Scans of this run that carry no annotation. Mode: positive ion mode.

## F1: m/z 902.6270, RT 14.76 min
Ion m/z & I(rel) \\
88.041 & 3 \\
325.071 & 3 \\
470.019 & 3 \\
552.577 & 3 \\
619.430 & 3 \\
690.406 & 4 \\
701.081 & 5 \\
748.491 & 3 \\
755.644 & 4 \\
831.343 & 4 \\
881.339 & 3 \\
885.671 & 6 \\
892.884 & 3 \\
902.617 & 100 \\

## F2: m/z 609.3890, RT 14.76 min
Ion m/z & I(rel) \\
74.098 & 100 \\
116.075 & 26 \\
149.025 & 29 \\
240.867 & 46 \\
281.841 & 28 \\
362.158 & 36 \\
409.211 & 35 \\
415.132 & 68 \\
443.169 & 38 \\
519.520 & 25 \\
609.383 & 60 \\

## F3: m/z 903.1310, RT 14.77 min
Ion m/z & I(rel) \\
411.171 & 6 \\
578.486 & 4 \\
629.399 & 7 \\
692.464 & 3 \\
745.608 & 3 \\
761.584 & 4 \\
776.462 & 3 \\
810.987 & 4 \\
869.615 & 4 \\
870.141 & 3 \\
903.120 & 100 \\

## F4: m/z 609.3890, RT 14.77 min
Ion m/z & I(rel) \\
74.099 & 100 \\
273.140 & 31 \\
280.231 & 33 \\
281.295 & 31 \\
305.298 & 33 \\
315.144 & 31 \\
357.020 & 34 \\
409.864 & 40 \\
415.034 & 41 \\
435.091 & 47 \\
444.416 & 36 \\
458.952 & 50 \\
464.755 & 69 \\
485.955 & 41 \\

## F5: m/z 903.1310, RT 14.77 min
Ion m/z & I(rel) \\
312.970 & 2 \\
475.307 & 8 \\
559.525 & 2 \\
583.406 & 14 \\
597.102 & 2 \\
628.378 & 2 \\
687.275 & 2 \\
729.814 & 2 \\
811.658 & 2 \\
831.652 & 2 \\
842.224 & 2 \\
853.084 & 2 \\
875.546 & 7 \\
903.123 & 100 \\

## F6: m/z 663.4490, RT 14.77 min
Ion m/z & I(rel) \\
167.032 & 33 \\
174.030 & 46 \\
230.121 & 46 \\
255.218 & 33 \\
295.112 & 43 \\
457.011 & 39 \\
509.450 & 33 \\
539.949 & 52 \\
551.319 & 81 \\
552.328 & 100 \\
595.248 & 46 \\
607.400 & 35 \\
623.408 & 50 \\
636.415 & 35 \\

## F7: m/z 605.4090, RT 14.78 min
Ion m/z & I(rel) \\
176.143 & 46 \\
203.030 & 43 \\
238.188 & 41 \\
301.103 & 57 \\
438.244 & 41 \\
446.216 & 48 \\
534.350 & 46 \\
545.224 & 39 \\
564.506 & 57 \\
565.305 & 100 \\
569.483 & 39 \\
570.508 & 46 \\

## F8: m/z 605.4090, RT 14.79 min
Ion m/z & I(rel) \\
177.047 & 5 \\
197.147 & 6 \\
231.104 & 5 \\
285.186 & 16 \\
313.254 & 7 \\
373.207 & 5 \\
419.295 & 5 \\
435.142 & 6 \\
437.218 & 6 \\
437.230 & 13 \\
478.938 & 7 \\
564.525 & 5 \\
579.413 & 10 \\
605.418 & 100 \\

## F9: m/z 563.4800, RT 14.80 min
Ion m/z & I(rel) \\
107.888 & 38 \\
185.831 & 40 \\
209.117 & 35 \\
210.117 & 45 \\
211.893 & 35 \\
285.111 & 67 \\
379.287 & 36 \\
431.275 & 38 \\
441.763 & 40 \\
441.811 & 100 \\
479.378 & 51 \\
482.836 & 40 \\
516.445 & 35 \\
523.376 & 40 \\

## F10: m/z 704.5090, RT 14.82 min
Ion m/z & I(rel) \\
159.140 & 12 \\
207.102 & 21 \\
362.309 & 11 \\
365.224 & 17 \\
392.232 & 11 \\
508.908 & 12 \\
563.486 & 19 \\
563.509 & 100 \\
564.507 & 42 \\
612.878 & 11 \\
621.429 & 13 \\
662.546 & 29 \\
683.763 & 19 \\
704.515 & 19 \\

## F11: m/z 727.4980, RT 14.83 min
Ion m/z & I(rel) \\
117.095 & 20 \\
164.014 & 17 \\
183.067 & 5 \\
186.123 & 11 \\
310.057 & 5 \\
355.088 & 9 \\
409.735 & 7 \\
463.319 & 5 \\
555.388 & 9 \\
562.553 & 8 \\
623.404 & 17 \\
685.474 & 11 \\
686.454 & 9 \\
727.506 & 100 \\

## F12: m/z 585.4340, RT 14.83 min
Ion m/z & I(rel) \\
197.190 & 45 \\
317.176 & 58 \\
380.123 & 53 \\
410.221 & 45 \\
428.011 & 53 \\
475.245 & 53 \\
518.915 & 50 \\
530.374 & 100 \\

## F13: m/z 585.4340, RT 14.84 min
Ion m/z & I(rel) \\
170.963 & 51 \\
175.054 & 91 \\
184.989 & 53 \\
189.042 & 42 \\
200.980 & 42 \\
222.978 & 49 \\
235.163 & 63 \\
245.119 & 100 \\
279.152 & 53 \\
344.068 & 42 \\
512.373 & 42 \\
536.405 & 77 \\
544.225 & 67 \\
544.452 & 51 \\

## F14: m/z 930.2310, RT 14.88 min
Ion m/z & I(rel) \\
291.221 & 3 \\
327.180 & 4 \\
389.265 & 5 \\
391.255 & 3 \\
570.848 & 3 \\
646.636 & 4 \\
736.695 & 3 \\
760.421 & 4 \\
760.719 & 3 \\
767.369 & 3 \\
793.488 & 4 \\
885.925 & 3 \\
895.750 & 7 \\
930.233 & 100 \\

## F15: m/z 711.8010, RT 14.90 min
Ion m/z & I(rel) \\
191.181 & 5 \\
315.201 & 5 \\
356.184 & 6 \\
388.183 & 12 \\
456.217 & 5 \\
508.904 & 4 \\
542.163 & 5 \\
544.284 & 6 \\
545.319 & 5 \\
612.946 & 12 \\
653.500 & 7 \\
671.458 & 4 \\
704.825 & 11 \\
711.809 & 100 \\

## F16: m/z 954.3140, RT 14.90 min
Ion m/z & I(rel) \\
159.144 & 58 \\
745.493 & 47 \\
869.359 & 100 \\
870.921 & 53 \\
909.600 & 76 \\
937.218 & 71 \\
954.325 & 95 \\

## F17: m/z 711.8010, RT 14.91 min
Ion m/z & I(rel) \\
253.215 & 28 \\
267.210 & 41 \\
320.080 & 28 \\
371.173 & 47 \\
465.818 & 29 \\
491.401 & 33 \\
549.485 & 29 \\
626.398 & 29 \\
666.846 & 36 \\
671.643 & 32 \\
679.088 & 39 \\
683.405 & 29 \\
699.808 & 38 \\
711.793 & 100 \\

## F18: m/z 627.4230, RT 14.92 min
Ion m/z & I(rel) \\
89.032 & 100 \\
147.119 & 53 \\
186.104 & 39 \\
295.877 & 37 \\
322.195 & 37 \\
343.198 & 47 \\
357.077 & 41 \\
367.323 & 39 \\
415.255 & 43 \\
416.077 & 35 \\
447.303 & 47 \\
496.317 & 41 \\
572.985 & 43 \\
586.449 & 57 \\

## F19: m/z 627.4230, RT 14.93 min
Ion m/z & I(rel) \\
133.083 & 100 \\
174.116 & 48 \\
177.111 & 64 \\
195.122 & 48 \\
219.027 & 48 \\
255.150 & 60 \\
265.177 & 48 \\
297.117 & 52 \\
375.112 & 52 \\
409.256 & 57 \\
462.973 & 50 \\
505.322 & 50 \\
587.391 & 57 \\
623.856 & 57 \\

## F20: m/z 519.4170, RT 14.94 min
Ion m/z & I(rel) \\
207.036 & 31 \\
281.047 & 69 \\
281.060 & 91 \\
282.276 & 24 \\
301.071 & 27 \\
326.950 & 27 \\
341.023 & 100 \\
374.142 & 38 \\
464.270 & 23 \\
474.273 & 35 \\
477.345 & 26 \\
479.040 & 33 \\

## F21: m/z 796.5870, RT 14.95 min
Ion m/z & I(rel) \\
125.933 & 5 \\
563.005 & 4 \\
612.328 & 4 \\
713.488 & 8 \\
737.502 & 7 \\
796.590 & 100 \\

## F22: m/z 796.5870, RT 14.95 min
Ion m/z & I(rel) \\
224.125 & 4 \\
253.292 & 6 \\
299.204 & 6 \\
342.805 & 6 \\
343.136 & 7 \\
500.277 & 4 \\
524.841 & 4 \\
646.506 & 4 \\
714.955 & 10 \\
756.390 & 18 \\
758.666 & 4 \\
769.487 & 8 \\
796.576 & 41 \\
796.599 & 100 \\

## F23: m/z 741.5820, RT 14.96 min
Ion m/z & I(rel) \\
281.061 & 5 \\
319.152 & 5 \\
333.192 & 5 \\
412.099 & 9 \\
419.295 & 16 \\
435.347 & 7 \\
468.370 & 11 \\
578.589 & 6 \\
597.502 & 7 \\
689.394 & 8 \\
699.446 & 7 \\
700.992 & 6 \\
714.411 & 20 \\
741.588 & 100 \\

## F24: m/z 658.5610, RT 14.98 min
Ion m/z & I(rel) \\
59.051 & 56 \\
133.082 & 88 \\
174.028 & 59 \\
249.170 & 71 \\
260.166 & 56 \\
266.166 & 54 \\
284.911 & 61 \\
320.249 & 73 \\
398.246 & 56 \\
431.231 & 68 \\
490.261 & 98 \\
491.257 & 100 \\
508.769 & 73 \\
615.659 & 56 \\

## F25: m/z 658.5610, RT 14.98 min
Ion m/z & I(rel) \\
133.095 & 21 \\
177.112 & 15 \\
204.909 & 15 \\
243.134 & 15 \\
295.205 & 20 \\
320.268 & 100 \\
364.055 & 40 \\
439.776 & 15 \\
478.405 & 19 \\
601.408 & 69 \\
613.055 & 15 \\

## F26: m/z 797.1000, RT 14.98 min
Ion m/z & I(rel) \\
238.186 & 12 \\
277.134 & 16 \\
344.942 & 13 \\
435.234 & 11 \\
539.495 & 14 \\
564.343 & 24 \\
566.513 & 48 \\
589.356 & 17 \\
601.482 & 13 \\
760.726 & 13 \\
769.531 & 13 \\
780.534 & 11 \\
781.879 & 11 \\
797.094 & 100 \\

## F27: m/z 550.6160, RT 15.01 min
Ion m/z & I(rel) \\
184.105 & 41 \\
266.248 & 37 \\
280.258 & 41 \\
296.278 & 39 \\
334.027 & 37 \\
336.223 & 39 \\
386.188 & 53 \\
468.957 & 37 \\
505.345 & 63 \\
510.309 & 43 \\
513.472 & 100 \\
532.546 & 41 \\

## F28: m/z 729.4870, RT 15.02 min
Ion m/z & I(rel) \\
175.137 & 55 \\
243.148 & 63 \\
322.918 & 63 \\
331.229 & 55 \\
421.305 & 58 \\
445.279 & 58 \\
504.321 & 100 \\
582.887 & 75 \\
621.424 & 78 \\
624.978 & 53 \\
667.568 & 60 \\
680.472 & 98 \\
684.471 & 75 \\
691.164 & 88 \\

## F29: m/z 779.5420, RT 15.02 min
Ion m/z & I(rel) \\
111.125 & 54 \\
165.088 & 34 \\
226.945 & 32 \\
243.940 & 45 \\
319.225 & 32 \\
458.908 & 47 \\
467.379 & 36 \\
497.226 & 45 \\
549.872 & 32 \\
559.449 & 41 \\
559.459 & 100 \\
709.479 & 32 \\
745.158 & 56 \\

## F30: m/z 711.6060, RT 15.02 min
Ion m/z & I(rel) \\
205.085 & 57 \\
298.237 & 86 \\
301.067 & 51 \\
431.137 & 51 \\
544.300 & 54 \\
585.876 & 63 \\
600.031 & 94 \\
632.947 & 100 \\
657.605 & 51 \\
666.451 & 60 \\
676.524 & 54 \\
691.455 & 74 \\
706.721 & 97 \\
708.633 & 51 \\

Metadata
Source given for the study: cover crops
Preparation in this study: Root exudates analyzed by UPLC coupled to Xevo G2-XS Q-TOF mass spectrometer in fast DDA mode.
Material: root exudate
Title: CoverCrop RootExudates LCMS/MS DDA
Tags: cover crops
